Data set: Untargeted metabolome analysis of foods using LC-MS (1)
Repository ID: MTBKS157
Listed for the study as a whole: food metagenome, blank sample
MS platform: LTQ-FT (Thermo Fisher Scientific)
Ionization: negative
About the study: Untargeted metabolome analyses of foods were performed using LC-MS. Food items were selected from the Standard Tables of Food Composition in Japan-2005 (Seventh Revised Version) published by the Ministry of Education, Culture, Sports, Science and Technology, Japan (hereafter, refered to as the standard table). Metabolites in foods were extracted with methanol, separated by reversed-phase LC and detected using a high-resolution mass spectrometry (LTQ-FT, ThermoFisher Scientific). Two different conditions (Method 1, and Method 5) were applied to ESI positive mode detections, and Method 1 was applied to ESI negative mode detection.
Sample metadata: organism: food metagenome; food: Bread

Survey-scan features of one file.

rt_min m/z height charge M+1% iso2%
61.95 332.377 1.5e4 - - -
61.95 330.038 1.4e4 - - -
61.95 659.523 1.3e4 1 58 -
61.95 659.518 1.3e4 1 60 -
61.95 559.888 1.2e4 - - -
61.95 448.262 1.2e4 - - -
61.95 659.534 1.2e4 1 65 -
61.95 670.714 1.1e4 - - -
61.95 330.228 1.0e4 - - -
61.95 332.363 9.5e3 - - -
61.95 368.308 9.3e3 - - -
61.95 659.382 8.9e3 - - -
61.95 659.566 8.8e3 - - -
61.95 480.922 8.7e3 - - -
61.95 481.459 8.2e3 - - -
61.95 659.578 7.7e3 - - -
61.95 326.124 7.1e3 - - -
61.98 479.852 2.0e4 - - -
61.98 1343.899 2.0e4 - - -
61.98 1348.940 1.9e4 - - -
61.98 502.241 1.7e4 - - -
61.98 1113.410 1.6e4 - - -
61.98 332.374 1.6e4 - - -
61.98 562.516 1.5e4 - - -
61.98 1365.011 1.3e4 1 120 52
61.98 659.422 1.3e4 1 47 -
61.98 516.234 1.2e4 - - -
61.98 449.944 1.1e4 - - -
61.98 329.202 1.1e4 - - -
61.98 749.429 1.0e4 - - -
61.98 332.397 9.4e3 - - -
61.98 565.612 9.3e3 - - -
61.98 1003.771 9.1e3 - - -
61.98 329.273 9.0e3 - - -
61.98 329.281 7.9e3 - - -
61.98 659.550 7.9e3 - - -
61.98 685.437 6.7e3 - - -
62.02 697.430 2.7e4 1 33 -
62.02 509.297 2.4e4 1 37 -
62.02 424.974 2.2e4 - - -
62.02 460.388 1.6e4 - - -
62.02 332.393 1.4e4 - - -
62.02 490.075 1.3e4 - - -
62.02 492.072 1.2e4 - - -
62.02 564.281 1.2e4 - - -
62.02 448.541 1.0e4 - - -
62.02 335.999 9.2e3 - - -
62.02 326.130 8.0e3 - - -
62.02 329.188 7.6e3 - - -
62.02 329.268 7.3e3 - - -
62.05 418.122 1.7e4 - - -
62.05 1011.702 1.4e4 - - -
62.05 1033.679 1.1e4 1 57 -
62.08 708.392 1.5e4 1 45 -
62.08 456.095 1.3e4 - - -
62.08 502.227 1.2e4 - - -
62.08 1116.774 6.3e3 - - -
62.11 1034.766 2.4e4 1 67 -
62.11 714.397 1.6e4 - - -
62.11 1023.613 1.4e4 - - -
62.11 1362.047 1.4e4 1 73 -
62.15 613.867 1.7e4 - - -
62.15 789.248 1.5e4 - - -
62.15 552.480 1.0e4 - - -
62.15 424.987 6.6e3 - - -
62.18 743.427 8.5e3 - - -
62.22 387.192 8.9e3 - - -
62.25 419.130 6.4e3 - - -
62.60 739.376 7.8e3 1 43 -
62.60 594.305 7.2e3 1 25 -
62.64 528.294 1.9e4 1 24 -
62.64 242.176 6.5e3 1 17 -
63.03 600.352 1.1e4 1 27 -
63.13 693.370 2.0e4 1 32 8
63.13 453.234 8.5e3 1 23 -
63.13 729.347 8.3e3 1 33 31
63.23 549.328 1.5e4 1 24 -
63.23 345.228 9.9e3 1 17 -
63.23 595.334 9.6e3 1 35 -
63.28 541.278 1.9e4 1 22 -
63.33 580.326 8.4e3 1 26 -
63.43 737.360 1.6e4 1 36 -
63.62 554.310 1.2e4 1 23 -
63.67 329.067 8.1e3 1 16 -
63.72 556.326 2.5e4 1 24 5
63.92 341.103 1.1e4 1 21 -
64.07 594.305 1.6e4 1 25 4
64.12 739.376 2.2e4 1 36 8
64.12 693.370 8.8e3 1 35 -
64.17 600.352 6.5e3 1 27 -
64.22 594.378 2.3e4 - - -
64.32 580.326 3.2e4 1 26 3
64.37 324.218 6.9e3 1 22 -
64.47 492.273 3.2e4 1 18 2
64.86 594.305 1.5e4 1 27 -
64.96 329.233 2.0e4 1 17 -
65.11 388.307 6.6e3 1 17 -
65.16 739.376 6.4e3 1 37 -
65.31 542.310 9.2e3 1 29 -
65.46 492.273 2.0e4 1 18 -
65.51 554.310 3.4e4 1 21 2
65.61 987.519 1.0e4 1 53 23
65.76 329.233 3.8e4 1 16 1
65.91 550.316 7.8e3 1 28 -
66.10 468.274 1.8e4 1 19 -
66.30 556.326 1.1e4 1 29 -
66.30 554.310 8.2e3 1 24 -
66.35 494.289 7.4e3 1 24 -
66.40 275.168 6.8e3 1 15 -
66.44 570.297 1.7e4 1 27 27
66.44 520.305 1.6e4 1 25 -
66.44 490.130 1.3e4 1 21 96
66.88 582.342 1.6e4 1 23 -
66.88 739.376 1.2e4 1 36 12
66.88 227.129 9.2e3 - - -
67.01 578.310 8.4e3 1 33 -
67.06 690.601 7.1e3 - - -
67.10 613.859 6.5e3 - - -
67.14 613.869 6.7e3 - - -
67.19 1031.802 3.9e4 1 62 18
67.19 1034.765 2.7e4 1 59 20
67.19 681.456 2.0e4 1 39 8
67.19 311.223 1.1e4 1 20 -
67.19 1027.662 1.0e4 1 53 21
67.19 201.113 8.1e3 - - -
67.23 418.122 1.0e4 1 33 28
67.23 329.228 8.7e3 1 29 -
67.31 840.560 1.5e4 1 36 13
67.35 690.561 6.8e3 - - -
67.39 864.561 1.2e4 - - -
67.52 1124.492 8.9e3 1 59 18
67.57 520.305 1.1e4 1 26 -
67.57 570.297 1.0e4 1 26 29
67.71 739.376 4.1e4 1 36 7
67.71 693.371 9.4e3 1 34 -
67.71 729.347 7.8e3 1 38 -
68.00 583.345 3.3e4 1 12 2
68.05 572.313 8.5e3 - - -
68.05 522.321 6.9e3 - - -
68.24 798.369 1.0e4 1 34 9
68.24 554.311 8.2e3 1 27 17
68.28 573.316 8.2e3 1 25 -
68.33 1067.656 1.1e4 1 60 19
68.37 546.297 4.1e4 1 19 25
68.37 840.561 1.7e4 1 43 11
68.37 600.352 1.2e4 1 26 -
68.41 578.310 2.0e4 1 24 -
68.50 577.324 1.3e4 1 27 39
68.54 327.218 1.8e4 1 17 -
68.68 572.313 2.6e4 - - -
68.68 484.268 2.5e4 1 18 -
68.68 522.321 2.4e4 1 22 -
68.68 574.310 7.3e3 - - -
68.77 492.274 2.4e4 1 22 -
68.77 866.577 7.6e3 1 47 -
68.90 580.326 3.4e4 1 24 -
68.90 473.291 8.3e3 1 32 -
69.38 531.318 2.7e4 1 23 4
69.38 567.295 1.6e4 1 24 29
69.43 962.438 1.7e4 1 39 11
69.52 492.274 1.3e4 1 24 -
69.76 556.326 1.0e4 1 24 -
69.81 457.281 1.3e4 1 26 -
69.81 311.223 1.0e4 1 17 -
69.91 343.249 9.4e3 1 17 -
69.96 578.311 1.4e4 1 27 -
70.15 575.308 1.3e4 1 26 -
70.15 1113.552 7.9e3 1 60 20
70.25 331.249 9.7e3 1 20 -
70.25 531.318 9.5e3 - - -
70.39 554.310 2.8e4 1 21 -
70.53 636.316 8.8e3 - - -
70.58 289.184 1.0e4 1 13 -
70.68 800.384 3.1e4 1 36 6
70.68 719.535 3.0e4 - - -
70.72 596.321 2.5e4 1 24 4
71.06 582.342 3.6e4 1 22 3
71.16 490.130 2.0e4 - - -
71.16 720.539 1.1e4 - - -
71.20 492.127 2.0e4 1 16 27
71.20 329.234 7.8e3 - - -
71.30 578.311 1.5e4 1 23 5
71.44 343.249 7.0e3 1 19 -
71.49 329.234 1.3e4 - - -
71.49 1011.777 9.0e3 1 62 17
71.49 291.197 7.2e3 1 18 -
71.53 556.326 4.3e4 1 22 2
71.53 1014.740 9.2e3 1 63 20
71.67 555.252 1.2e4 1 19 -
71.81 330.237 8.5e3 - - -
72.26 313.239 1.7e4 1 20 -
72.31 433.281 3.9e4 1 20 -
72.31 423.252 2.0e4 1 21 26
72.31 387.275 1.3e4 - - -
72.45 327.218 2.6e4 1 19 -
72.49 520.305 6.7e3 1 24 -
72.54 371.244 9.6e3 1 18 -
72.58 492.127 2.0e4 1 17 32
72.58 490.130 2.0e4 - - -
72.63 251.071 2.9e4 - - -
72.93 376.944 1.8e4 - - -
72.93 632.009 1.0e4 - - -
72.93 378.941 8.9e3 - - -
72.93 311.223 8.7e3 - - -
72.93 520.717 6.4e3 - - -
72.97 510.284 8.3e3 - - -
72.97 706.232 8.3e3 - - -
73.01 927.438 1.8e4 1 45 -
73.01 560.325 1.2e4 - - -
73.01 397.135 1.2e4 - - -
73.01 690.591 1.2e4 - - -
73.01 613.860 1.1e4 - - -
73.01 675.755 1.0e4 - - -
73.01 999.644 9.5e3 1 88 -
73.01 789.243 9.1e3 - - -
73.01 289.045 8.8e3 - - -
73.01 1348.939 8.0e3 - - -
73.01 674.488 7.5e3 - - -
73.01 1343.901 7.1e3 - - -
73.01 424.981 6.5e3 - - -
73.05 562.955 1.8e4 - - -
73.05 750.210 1.7e4 - - -
73.05 519.215 1.3e4 1 32 -
73.05 748.649 1.3e4 - - -
73.05 747.095 1.3e4 - - -
73.05 1124.127 1.1e4 - - -
73.05 562.076 1.1e4 - - -
73.05 1127.651 9.7e3 - - -
73.05 563.838 8.9e3 - - -
73.05 518.840 8.8e3 2 32 -
73.05 552.473 8.5e3 - - -
73.05 846.079 8.0e3 - - -
73.05 394.626 7.0e3 - - -
73.05 483.075 6.9e3 - - -
73.05 518.466 6.6e3 - - -
73.05 483.724 6.3e3 - - -
73.05 560.762 6.3e3 - - -
73.05 479.853 6.3e3 - - -
73.09 251.068 2.6e4 1 29 -
73.09 843.105 2.1e4 - - -
73.09 614.744 1.9e4 - - -
73.09 612.650 1.7e4 - - -
73.09 962.255 1.6e4 - - -
73.09 517.720 1.5e4 - - -
73.09 967.430 1.5e4 - - -
73.09 953.638 1.4e4 1 66 -
73.09 677.027 1.3e4 3 95 -
73.09 516.976 1.3e4 - - -
73.09 959.688 1.3e4 - - -
73.09 1120.626 1.2e4 - - -
73.09 481.137 1.1e4 - - -
73.09 673.226 1.1e4 - - -
73.09 1122.374 1.0e4 - - -
73.09 690.627 9.6e3 - - -
73.09 847.075 9.3e3 - - -
73.09 610.571 8.3e3 - - -
73.09 845.085 8.3e3 - - -
73.09 839.172 8.2e3 - - -
73.09 1125.886 8.0e3 - - -
73.09 552.500 7.2e3 - - -
73.09 841.133 7.1e3 - - -
73.09 615.796 7.0e3 - - -
73.09 1028.623 6.9e3 1 58 -
73.09 482.104 6.8e3 - - -
73.12 1060.218 3.7e4 1 67 27
73.12 1002.607 2.6e4 1 64 20
73.12 964.836 1.6e4 - - -
73.12 297.077 1.2e4 - - -
73.12 561.199 1.2e4 - - -
73.12 789.266 1.1e4 - - -
73.12 613.890 9.3e3 - - -
73.12 613.695 6.9e3 - - -
73.12 394.643 6.8e3 - - -
73.12 251.075 6.7e3 - - -
73.12 425.002 6.4e3 - - -
73.16 956.601 2.5e4 1 54 -
73.16 854.145 1.6e4 1 51 -
73.16 613.876 1.4e4 - - -
73.16 789.256 1.1e4 - - -
73.16 424.992 7.9e3 - - -
73.19 287.048 2.4e4 1 17 -
73.19 330.980 7.8e3 - - -
73.19 424.247 7.0e3 - - -
73.23 613.851 9.3e3 - - -
73.27 690.600 1.2e4 - - -
73.27 376.944 9.8e3 - - -
73.27 552.481 8.5e3 - - -
73.27 394.635 6.8e3 - - -
73.27 411.913 6.7e3 - - -
73.31 776.383 7.0e3 1 51 -
73.39 613.836 6.6e3 - - -
73.47 433.281 6.4e3 1 24 -
73.73 721.551 9.0e3 - - -
73.87 760.514 7.2e3 - - -
74.00 327.218 2.0e4 1 17 -
74.05 523.268 6.4e3 1 23 -
74.09 510.284 2.7e4 1 22 -
74.09 436.247 1.4e4 1 18 -
74.13 1013.792 1.8e4 1 62 20
74.13 554.311 6.4e3 1 26 -
74.18 1016.756 1.9e4 1 57 19
74.22 277.217 1.3e4 1 20 -
74.22 1176.834 9.8e3 1 67 25
74.22 949.534 8.4e3 1 45 17
74.22 1179.797 6.9e3 1 78 29
74.35 577.324 1.1e4 1 29 -
74.44 357.265 1.5e4 - - -
74.62 1051.609 7.3e3 1 57 20
74.70 303.200 9.7e3 - - -
74.93 309.207 7.6e3 - - -
75.02 492.127 3.2e4 - - -
75.15 577.324 3.1e4 1 26 5
75.15 1016.756 1.1e4 1 63 19
75.15 1013.793 8.4e3 1 72 -
75.45 277.217 4.5e4 1 20 -
75.49 1176.834 4.2e4 1 76 28
75.49 1179.797 4.0e4 1 69 26
75.49 971.517 9.9e3 1 44 -
75.49 1424.809 9.7e3 1 78 43
75.49 1205.813 9.0e3 1 55 25
75.49 690.605 7.8e3 - - -
75.49 613.873 7.5e3 - - -
75.49 474.272 7.5e3 - - -
75.49 1261.805 7.2e3 1 93 30
75.58 654.327 1.2e4 1 28 -
75.66 357.265 1.1e4 1 27 -
75.66 690.613 8.0e3 - - -
75.66 613.880 7.9e3 - - -
75.70 1113.606 7.2e3 1 54 27
75.82 723.361 2.0e4 1 63 20
75.82 357.265 1.6e4 1 18 -
75.82 989.610 1.4e4 1 54 14
75.82 415.146 1.1e4 1 15 -
75.86 397.136 4.1e4 1 13 -
75.86 740.373 3.9e4 1 31 9
75.86 767.409 2.8e4 1 32 11
75.86 1401.771 2.1e4 1 63 29
75.86 1391.742 1.0e4 1 73 52
75.86 753.394 9.0e3 1 34 -
75.86 791.370 8.2e3 1 42 -
75.86 1425.959 6.8e3 1 87 37
75.90 450.263 9.4e3 1 26 -
75.90 1428.920 8.6e3 1 74 27
75.90 279.233 7.9e3 - - -
75.90 690.620 7.6e3 - - -
75.90 613.887 7.6e3 - - -
75.98 1316.721 2.8e4 1 63 26
76.02 536.300 4.0e4 1 23 3
76.06 638.316 7.5e3 1 64 -
76.10 313.239 1.2e4 - - -
76.19 476.279 1.6e4 1 23 -
76.19 462.263 1.6e4 1 22 -
76.23 580.326 3.8e4 1 25 -
76.23 313.239 1.4e4 - - -
76.23 309.207 7.3e3 1 20 -
76.27 1277.676 2.1e4 1 66 24
76.32 1340.905 1.1e4 1 75 37
76.32 1343.869 1.1e4 1 77 33
76.48 690.509 7.5e3 - - -
76.57 687.545 1.1e4 1 47 -
76.75 860.539 2.2e4 - - -
76.75 380.257 1.2e4 1 18 -
76.79 740.501 2.4e4 1 37 -
76.84 524.300 3.2e4 1 20 -
76.84 737.538 2.5e4 1 40 24
76.84 767.520 6.8e3 1 29 -
76.88 807.504 1.7e4 1 47 -
76.88 380.257 1.5e4 1 15 -
76.88 834.523 1.1e4 - - -
76.88 781.488 7.4e3 - - -
76.97 802.400 9.6e3 1 36 -
76.97 742.498 6.8e3 - - -
77.01 752.536 4.1e4 - - -
77.01 773.582 8.7e3 - - -
77.06 490.130 4.1e4 1 15 103
77.06 311.223 3.1e4 - - -
77.10 1015.810 1.0e4 1 63 21
77.15 494.125 1.3e4 1 15 11
77.15 1018.773 1.2e4 1 51 21
77.15 750.586 1.1e4 - - -
77.15 784.451 7.1e3 - - -
77.23 690.592 7.2e3 - - -
77.26 311.223 4.5e4 1 17 -
77.31 613.887 1.5e4 - - -
77.35 415.147 3.3e4 1 15 -
77.35 1425.960 2.4e4 1 63 38
77.35 753.395 2.0e4 1 31 -
77.35 279.233 1.9e4 1 21 -
77.35 144.679 1.8e4 - - -
77.35 750.210 1.4e4 - - -
77.35 519.214 1.2e4 1 29 -
77.35 677.026 1.1e4 - - -
77.35 748.650 9.9e3 - - -
77.35 552.498 9.4e3 - - -
77.35 675.755 9.4e3 - - -
77.35 563.837 8.7e3 - - -
77.35 1464.925 7.3e3 - - -
77.35 847.073 7.1e3 - - -
77.35 1454.941 7.1e3 - - -
77.35 144.880 7.1e3 - - -
